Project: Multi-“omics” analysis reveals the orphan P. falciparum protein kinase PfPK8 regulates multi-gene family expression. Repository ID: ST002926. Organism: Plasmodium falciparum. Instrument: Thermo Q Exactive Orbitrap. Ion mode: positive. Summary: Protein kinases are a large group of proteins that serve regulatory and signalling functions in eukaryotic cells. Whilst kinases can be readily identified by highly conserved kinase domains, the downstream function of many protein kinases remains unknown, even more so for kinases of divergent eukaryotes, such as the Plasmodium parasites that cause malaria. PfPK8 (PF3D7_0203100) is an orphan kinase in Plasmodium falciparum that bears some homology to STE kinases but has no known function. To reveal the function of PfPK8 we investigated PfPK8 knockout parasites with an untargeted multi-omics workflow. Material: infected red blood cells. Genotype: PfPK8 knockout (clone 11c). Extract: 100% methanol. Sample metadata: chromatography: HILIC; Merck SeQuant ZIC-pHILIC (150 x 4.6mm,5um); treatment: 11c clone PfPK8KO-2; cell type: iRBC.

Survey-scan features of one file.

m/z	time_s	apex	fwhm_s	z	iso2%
348.311	294	2.2e7	48	1	-
331.284	294	1.7e7	49	1	-
145.097	294	1.7e6	32	-	-
314.277	294	1.3e6	5	-	-
359.315	295	1.3e7	49	1	-
259.165	295	6.0e6	14	1	-
87.624	295	4.1e6	61	-	-
87.400	295	2.8e6	36	-	-
87.735	295	1.9e6	72	-	-
283.282	295	1.9e6	36	-	-
87.511	295	1.4e6	30	-	-
87.176	295	1.4e6	20	-	-
608.524	296	1.3e6	41	-	-
282.279	298	8.4e6	61	-	-
790.623	299	1.1e7	153	-	-
377.345	299	6.2e6	49	1	-
284.295	299	3.2e6	48	-	-
634.540	299	3.1e6	49	1	-
660.556	299	2.0e6	62	-	-
414.234	299	1.6e6	7	1	-
87.176	299	1.4e6	14	-	-
611.544	299	1.3e6	61	-	-
313.273	300	4.3e6	60	-	-
338.341	300	1.7e6	48	-	-
614.566	302	1.5e6	57	-	-
613.559	305	3.7e6	78	-	-
760.438	307	2.3e6	8	-	-
641.590	308	2.2e6	110	-	-
118.086	310	1.6e6	84	-	-
343.197	315	1.5e6	25	-	-
612.556	316	8.8e6	88	-	-
636.556	316	4.5e6	70	1	-
610.540	316	3.3e6	64	-	-
87.400	316	2.5e6	58	-	-
348.773	316	1.3e6	21	-	-
638.571	317	7.2e6	85	1	-
212.095	317	6.8e6	99	1	9
640.586	317	5.7e6	103	-	-
256.263	317	3.5e6	54	-	-
341.305	317	3.0e6	50	-	-
128.070	317	1.7e6	40	-	-
249.185	327	1.4e6	175	-	-
760.702	329	1.4e6	9	-	-
791.628	333	2.7e6	150	-	-
87.735	341	1.8e6	10	-	-
87.624	355	3.2e6	27	-	-
87.735	355	1.6e6	14	-	-
87.735	363	1.3e6	6	-	-
87.735	371	1.3e6	8	-	-
417.198	386	1.7e6	51	1	-
87.624	393	1.8e6	10	-	-
872.770	393	1.5e6	89	-	-
876.800	399	1.7e6	83	-	-
874.784	399	1.6e6	74	-	-
898.785	409	1.4e6	83	-	-
790.557	430	1.4e6	69	1	-
130.159	436	1.4e6	51	-	-
813.684	459	1.4e7	33	1	-
815.698	459	9.8e6	43	1	14
811.668	459	2.5e6	25	1	-
787.668	460	4.0e6	25	1	12
401.264	460	3.2e6	74	-	-
785.653	460	1.6e6	20	1	-
733.620	460	1.5e6	16	1	-
149.023	460	1.3e6	32	-	-
731.606	463	3.4e6	12	1	-
215.175	463	3.2e6	19	-	-
122.096	463	1.9e6	15	1	-
703.575	464	3.0e7	9	1	14
701.559	464	2.3e6	9	1	-
689.559	464	2.3e6	8	1	13
675.543	464	2.2e6	7	1	15
243.170	465	5.1e6	10	1	1
230.248	465	1.4e6	8	-	-
441.343	465	4.5e6	7	1	-
216.159	465	3.1e6	7	1	-
300.290	465	1.6e6	7	1	-
387.249	467	7.2e7	6	1	3
454.294	467	2.7e6	5	-	-
524.371	467	2.7e6	7	1	66
329.243	467	2.2e6	6	-	-
522.354	467	2.2e6	7	1	-
482.323	467	1.6e6	6	1	-
480.345	467	1.4e6	7	1	-
601.336	467	1.4e6	5	-	-
453.343	467	3.9e8	5	1	4
679.511	467	3.2e8	5	1	10
470.370	467	7.6e7	5	1	4
696.538	467	3.8e7	5	1	11
469.339	467	5.4e6	6	-	-
298.347	467	5.3e6	7	1	-
496.340	467	3.4e6	7	1	-
905.679	467	3.3e6	4	1	-
485.332	467	3.0e6	6	1	-
613.416	467	2.9e6	5	1	-
598.416	467	2.5e6	6	1	-
442.325	467	2.5e6	6	1	-
701.493	467	2.4e6	4	-	-
355.063	467	2.4e6	6	-	-
326.378	467	2.1e6	5	1	-
229.155	467	1.9e6	7	1	-
272.197	467	1.8e6	6	-	-
124.087	467	1.8e6	7	-	-
480.308	467	1.7e6	6	-	-
482.360	467	1.6e6	5	-	-
597.434	467	1.5e6	6	-	-
711.503	467	1.5e6	3	-	-
466.328	467	1.4e6	7	-	-
113.334	467	1.4e6	5	-	-
695.506	467	1.4e6	4	-	-
151.096	467	1.3e6	6	-	-
636.336	467	1.3e6	6	-	-
475.324	467	1.3e6	4	-	-
467.323	467	1.3e6	6	-	-
227.175	468	4.3e7	6	1	-
453.845	468	1.6e7	6	1	-
530.282	468	1.1e7	7	1	-
476.250	468	9.2e6	7	1	-
371.265	468	7.3e6	6	1	-
247.166	468	4.8e6	6	1	-
242.284	468	4.5e6	6	-	-
372.249	468	3.1e6	5	1	-
412.796	468	2.9e6	6	-	-
231.170	468	2.8e6	6	-	-
340.259	469	2.2e8	6	2	-
332.331	469	2.3e7	7	1	2
123.055	469	6.9e6	5	-	-
298.097	469	6.8e6	6	1	-
348.257	469	3.1e6	5	2	-
299.220	469	2.5e6	6	-	-
251.048	469	2.4e6	5	-	-
356.255	469	2.1e6	6	2	-
331.254	469	2.0e6	6	2	-
239.139	469	1.5e6	8	-	-
244.154	469	1.4e6	8	-	-
304.300	470	6.2e6	23	1	-
302.305	470	4.0e6	7	1	-
276.728	470	3.6e6	6	2	-
299.711	470	1.8e6	5	2	-
339.252	470	1.7e6	4	-	-
734.569	470	1.3e6	31	-	-
170.081	494	6.2e6	11	1	-
302.150	506	2.2e6	40	1	-
277.062	522	1.3e6	40	-	-
128.071	523	1.5e6	87	-	-
261.088	526	2.9e6	43	-	-
239.085	537	1.7e6	14	-	-
499.186	538	2.7e6	70	1	13
239.138	544	2.7e6	11	-	-
222.116	551	2.4e7	14	1	4
460.214	551	1.2e7	12	1	11
615.403	551	6.6e6	14	1	12
698.313	551	2.2e6	13	1	23
239.073	553	2.8e6	5	-	-
239.085	562	4.7e6	15	-	-
239.152	566	1.6e6	16	-	-
239.130	571	8.1e6	4	-	-
477.261	574	1.9e6	25	-	-
145.097	574	1.5e6	124	-	-
239.085	576	4.6e6	8	-	-
373.233	581	4.0e6	61	-	-
239.010	582	1.6e6	26	-	-
239.145	584	3.8e6	6	-	-
343.198	584	1.6e6	24	1	-
239.079	585	1.4e7	14	1	4
239.125	585	8.9e6	20	-	-
239.138	585	6.7e6	19	1	-
477.132	585	3.3e6	19	1	-
477.297	585	1.4e6	17	-	-
477.147	599	1.8e6	12	-	-
239.085	600	9.4e6	22	-	-
130.050	600	4.3e6	22	-	-
239.145	600	3.1e6	16	-	-
239.058	600	1.8e6	16	-	-
508.414	600	1.3e6	49	-	-
655.296	601	3.2e6	20	1	-
417.198	604	8.1e6	21	1	-
239.202	605	1.4e6	10	-	-
137.046	609	7.7e7	11	1	-
375.144	609	4.9e6	12	1	4
239.131	610	8.6e6	7	1	-
270.315	610	2.6e6	65	-	-
138.043	610	1.4e6	8	-	-
302.124	610	1.3e6	9	-	-
120.081	611	1.7e6	16	-	-
166.086	612	1.2e7	15	1	-
404.185	615	1.1e7	16	1	-
239.126	615	6.4e6	4	-	-
239.138	619	6.8e6	7	-	-
239.085	620	1.1e7	8	-	-
239.064	620	4.2e6	5	-	-
239.131	622	1.7e7	5	-	-
239.072	622	6.5e6	4	-	-
477.278	622	4.6e6	5	-	-
477.148	622	3.3e6	13	-	-
477.112	622	1.8e6	4	-	-
239.079	625	2.0e7	4	-	-
477.133	625	5.5e6	8	1	-
239.145	625	4.8e6	6	-	-
1191.500	625	1.8e6	21	-	-
477.317	625	1.3e6	6	-	-
450.194	626	2.5e6	42	-	-
954.902	626	1.3e6	18	-	-
239.014	627	2.0e6	12	-	-
954.404	628	6.4e6	20	1	-
834.353	628	3.0e6	20	-	-
481.203	628	1.8e6	23	-	-
717.302	629	8.1e6	23	1	-
239.138	629	1.0e7	7	-	-
239.152	629	3.3e6	5	-	-
477.298	629	2.7e6	6	-	-
953.903	630	2.6e6	19	-	-
1072.451	630	1.8e6	21	2	-
239.105	631	1.0e9	34	1	4
477.205	631	3.8e8	22	1	10
715.303	631	4.2e7	20	1	-
953.402	631	1.0e7	22	-	-
834.854	631	2.2e6	15	2	-
99.092	632	2.0e6	25	-	-
1191.998	632	1.5e6	9	2	-
239.145	634	3.8e6	7	-	-
239.130	636	1.5e7	8	-	-
477.296	639	1.3e6	6	-	-
475.222	641	1.9e6	12	1	-
238.115	642	2.5e6	16	2	-
975.383	642	2.0e6	10	1	29
342.169	642	1.5e6	17	-	-
239.131	643	5.7e6	5	-	-
239.072	643	3.4e6	4	-	-
737.285	643	2.8e6	10	1	23
499.187	644	2.9e6	10	1	-
128.071	644	1.4e6	257	-	-
370.200	645	1.9e7	11	1	4
261.088	648	3.4e6	14	1	-
277.062	648	1.5e6	15	1	-
261.144	650	1.4e6	16	1	-
132.102	651	5.5e7	13	1	-
269.088	651	3.5e6	11	1	-
137.046	651	3.0e6	13	1	-
86.096	651	2.5e6	9	1	-
318.166	651	2.0e6	14	1	-
384.188	656	7.8e6	16	1	4
440.250	657	3.6e6	18	1	5
204.123	658	1.5e6	14	-	-
212.095	670	1.6e7	242	-	-
118.086	671	4.2e6	17	1	-
132.102	679	5.2e7	12	1	-
86.096	679	2.5e6	11	1	-
154.084	679	1.5e6	11	-	-
187.108	686	3.6e7	15	1	-
217.118	686	2.2e7	16	1	1
230.248	687	2.4e6	54	1	-
150.058	692	2.3e7	13	1	5
133.032	692	2.6e6	13	1	4
188.071	696	3.8e6	16	1	-
227.079	696	1.3e6	16	1	-
205.097	697	9.7e6	16	1	1
213.098	711	6.2e6	22	-	-
244.093	711	3.0e6	13	1	-
227.114	715	2.4e6	16	1	-
253.130	725	1.8e6	13	1	-
152.057	735	9.7e6	14	1	-
130.086	741	3.5e7	13	1	-
149.023	741	1.6e6	118	-	-
247.058	744	1.8e6	13	1	-
255.101	746	3.1e6	15	1	4
118.086	748	3.7e7	12	1	-
332.075	754	1.4e6	14	1	-
715.064	757	2.3e6	25	1	61
711.070	759	2.5e6	25	1	-
713.067	760	3.0e6	26	1	-
116.071	762	7.3e7	13	1	-
116.079	764	1.9e6	7	-	-
327.130	770	1.2e7	12	1	2
378.150	771	1.8e6	10	1	-
165.055	774	2.7e6	15	-	-
182.081	775	2.8e7	16	1	1
204.063	775	2.2e6	14	-	-
363.155	775	1.3e6	11	1	3
136.076	776	1.7e6	16	1	-
230.113	786	1.5e7	14	1	2
166.054	799	1.9e6	13	1	5
233.113	803	1.4e6	14	1	-
213.098	807	2.7e6	19	-	-
695.133	813	1.3e6	11	1	7
348.070	815	3.0e7	13	1	-
370.052	815	1.8e6	16	-	-
385.129	816	1.8e7	13	1	4
277.103	820	3.1e6	11	-	-
246.181	826	4.1e6	15	1	2
263.087	834	5.2e6	11	1	3
251.069	834	4.8e6	10	1	5
170.058	836	1.6e6	10	-	-
664.116	841	5.4e7	14	1	7
308.129	841	3.1e6	12	-	-
308.043	841	2.0e6	3	-	-
332.562	842	8.4e7	8	2	-
542.068	842	6.9e6	12	1	6
123.055	842	3.0e6	9	1	-
308.061	842	2.8e6	7	-	-
244.202	842	1.6e6	120	-	-
972.202	842	1.5e6	13	1	-
428.035	842	1.3e6	12	1	-
524.057	843	1.3e6	13	1	-
308.091	844	2.7e8	14	1	4
179.048	844	1.4e6	13	-	-
971.200	845	3.4e6	13	-	-
615.175	846	8.3e6	13	1	18
308.077	846	4.6e6	12	-	-
490.250	847	1.7e6	13	-	-
112.050	851	2.9e6	14	1	-
237.064	851	2.8e6	14	2	-
362.076	851	2.6e6	13	1	-
360.224	851	1.9e6	14	1	-
461.272	852	4.2e6	14	1	5
344.066	854	5.6e6	13	-	-
384.115	854	2.4e6	11	1	3
198.097	855	2.5e7	14	1	2
473.120	855	1.4e7	13	1	4
180.087	855	3.8e6	14	1	-
203.052	856	2.2e6	11	1	-
330.073	857	2.2e6	23	1	-
132.065	860	4.8e7	12	1	1
495.101	860	1.4e6	10	1	-
258.110	864	4.5e7	13	1	1
120.065	864	1.4e7	13	1	-
316.150	864	1.4e6	13	1	-
148.060	867	1.8e8	14	1	1
102.055	867	3.8e6	15	1	-
170.042	867	2.7e6	16	-	-
130.050	868	1.8e7	14	1	-
306.130	869	1.6e6	10	1	-
295.113	869	1.6e6	13	-	-
148.073	870	2.9e6	8	-	-
425.044	871	1.5e6	14	1	-
249.108	873	9.2e6	12	1	2
90.055	873	1.3e6	4	-	-
132.077	875	2.5e7	11	1	-
375.223	875	1.6e6	12	1	-
302.135	875	2.1e6	19	1	-
203.052	878	2.8e6	10	1	-
90.055	878	3.9e6	9	1	-
180.087	879	3.0e6	10	1	-
270.118	879	1.6e6	7	1	-
231.097	880	2.9e6	18	-	-
156.077	881	3.5e7	10	1	-
215.618	881	2.2e6	10	2	-
306.058	881	1.8e6	7	-	-
134.045	882	2.3e7	9	1	1
206.055	885	1.8e6	24	-	-
184.046	886	4.9e6	6	-	-
262.051	887	1.6e6	17	-	-
124.999	888	2.7e6	14	-	-
98.984	888	1.9e6	14	-	-
195.102	888	1.3e6	1075	-	-
184.056	889	1.9e7	15	1	-
508.108	890	1.8e6	13	1	-
367.188	890	1.7e6	9	-	-
184.073	891	1.1e9	14	1	1
428.179	891	1.1e7	12	1	-
300.084	891	1.5e6	11	-	-
367.139	892	1.3e8	12	1	2
245.113	892	9.6e6	15	1	-
184.095	892	8.6e6	12	-	-
550.205	892	5.6e6	8	1	-
184.140	892	2.9e6	12	-	-
325.043	892	2.8e6	11	1	-
184.011	892	2.4e6	13	-	-
184.087	893	1.2e7	6	-	-
389.121	893	1.3e6	16	-	-
130.050	899	7.0e7	11	1	1
263.052	899	2.3e6	11	-	-
147.076	900	2.5e8	12	1	1
148.073	900	1.7e6	11	-	-
397.150	901	3.9e6	9	1	-
101.071	901	1.4e6	10	-	-
130.060	901	1.3e6	8	-	-
214.084	902	2.3e7	13	1	1
276.728	902	2.1e6	325	-	-
147.089	905	3.2e6	4	-	-
147.059	905	1.7e6	12	-	-
404.214	905	1.6e6	11	1	-
414.163	906	4.9e6	13	1	4
336.048	906	2.9e6	11	1	-
431.073	908	3.1e6	12	1	-
191.066	909	1.6e6	13	1	-
231.097	910	7.3e7	12	1	1
133.061	910	2.2e7	12	-	-
489.114	911	7.6e6	12	1	4
349.054	911	2.1e6	12	1	-
245.061	912	3.9e6	12	2	-
276.155	912	2.0e6	11	1	-
485.199	915	9.3e6	12	1	5
244.165	916	8.7e6	20	-	-
288.155	918	1.8e6	21	1	-
104.071	922	3.0e7	12	1	1
87.044	922	1.6e6	7	1	-
248.088	930	1.3e6	10	1	-
122.081	932	1.0e7	16	1	-
216.063	934	1.3e6	12	-	-
